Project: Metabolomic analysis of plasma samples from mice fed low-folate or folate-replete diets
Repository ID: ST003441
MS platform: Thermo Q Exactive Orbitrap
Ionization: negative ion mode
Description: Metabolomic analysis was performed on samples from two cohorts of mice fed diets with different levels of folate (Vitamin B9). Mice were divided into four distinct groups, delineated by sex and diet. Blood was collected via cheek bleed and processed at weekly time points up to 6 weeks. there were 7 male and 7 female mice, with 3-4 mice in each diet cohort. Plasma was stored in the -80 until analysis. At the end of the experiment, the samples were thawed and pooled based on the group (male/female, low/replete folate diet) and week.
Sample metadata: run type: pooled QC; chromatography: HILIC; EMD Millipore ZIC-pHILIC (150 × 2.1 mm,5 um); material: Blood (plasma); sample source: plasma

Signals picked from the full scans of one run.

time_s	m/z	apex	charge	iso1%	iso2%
549	118.981	1.6e5	-	-	-
549	255.822	1.3e5	-	-	-
549	220.808	1.2e5	-	-	-
549	72.993	1.1e5	-	-	-
549	390.145	1.1e5	-	-	-
549	215.050	1.1e5	-	-	-
549	221.013	1.0e5	-	-	-
549	401.076	9.2e4	-	-	-
549	341.896	7.0e4	-	-	-
549	339.898	6.5e4	-	-	-
549	217.808	6.2e4	-	-	-
549	116.973	6.1e4	-	-	-
549	305.919	5.9e4	-	-	-
549	215.068	5.9e4	-	-	-
549	218.041	4.8e4	-	-	-
549	112.017	4.4e4	-	-	-
549	79.957	4.0e4	-	-	-
549	135.945	3.7e4	-	-	-
550	174.829	3.1e5	-	-	-
550	463.094	2.5e5	-	-	-
550	215.047	2.0e5	-	-	-
550	239.023	1.8e5	-	-	-
550	153.017	1.7e5	-	-	-
550	141.017	1.7e5	-	-	-
550	314.100	1.3e5	-	-	-
550	139.985	1.3e5	-	-	-
550	370.114	1.3e5	-	-	-
550	148.991	1.2e5	-	-	-
550	307.085	1.0e5	-	-	-
550	278.982	1.0e5	-	-	-
550	276.997	9.8e4	-	-	-
550	261.060	8.9e4	-	-	-
550	569.153	8.5e4	-	-	-
550	367.137	7.8e4	-	-	-
550	201.039	7.3e4	-	-	-
550	633.135	7.0e4	-	-	-
550	170.119	6.7e4	-	-	-
550	127.021	6.2e4	-	-	-
550	367.292	5.3e4	-	-	-
550	259.816	5.2e4	-	-	-
550	490.978	4.8e4	-	-	-
550	141.020	4.8e4	-	-	-
550	227.093	4.5e4	-	-	-
550	204.056	4.4e4	-	-	-
550	299.099	4.4e4	-	-	-
550	148.044	3.8e4	-	-	-
550	306.088	3.7e4	-	-	-
550	158.127	3.7e4	-	-	-
551	444.087	2.6e5	-	-	-
551	125.025	2.3e5	-	-	-
551	205.053	1.6e5	-	-	-
551	216.810	1.1e5	-	-	-
551	215.017	1.1e5	-	-	-
551	347.076	1.0e5	-	-	-
551	162.077	8.7e4	-	-	-
551	247.131	7.5e4	-	-	-
551	300.113	5.3e4	-	-	-
551	324.119	5.2e4	-	-	-
551	285.027	5.1e4	-	-	-
551	117.056	4.4e4	-	-	-
553	90.028	1.5e5	-	-	-
553	218.807	7.6e4	-	-	-
553	269.088	7.5e4	-	-	-
554	554.160	3.0e5	-	-	-
554	217.038	2.4e5	-	-	-
554	322.114	1.6e5	-	-	-
554	235.032	7.9e4	-	-	-
554	222.805	7.7e4	-	-	-
554	213.050	7.5e4	-	-	-
554	294.014	6.5e4	-	-	-
554	91.778	6.2e4	-	-	-
554	207.037	5.0e4	-	-	-
554	402.166	4.9e4	-	-	-
554	170.083	4.1e4	-	-	-
555	125.900	3.8e5	-	-	-
555	203.021	3.5e5	-	-	-
555	535.157	3.3e5	1	20	-
555	239.065	2.7e5	-	-	-
555	145.055	2.5e5	-	-	-
555	139.007	2.4e5	-	-	-
555	385.093	1.6e5	-	-	-
555	205.018	1.5e5	-	-	-
555	227.065	1.3e5	-	-	-
555	97.030	1.3e5	-	-	-
555	187.109	1.3e5	-	-	-
555	300.121	1.2e5	-	-	-
555	145.015	1.1e5	-	-	-
555	145.053	1.1e5	-	-	-
555	534.161	9.5e4	-	-	-
555	427.073	9.1e4	-	-	-
555	523.060	7.9e4	-	-	-
555	135.046	7.7e4	-	-	-
555	334.106	7.3e4	-	-	-
555	278.929	6.5e4	-	-	-
555	329.097	6.1e4	-	-	-
555	265.020	6.0e4	-	-	-
555	357.078	4.5e4	-	-	-
555	107.050	3.7e4	-	-	-
555	243.088	3.6e4	-	-	-
556	181.029	3.4e5	-	-	-
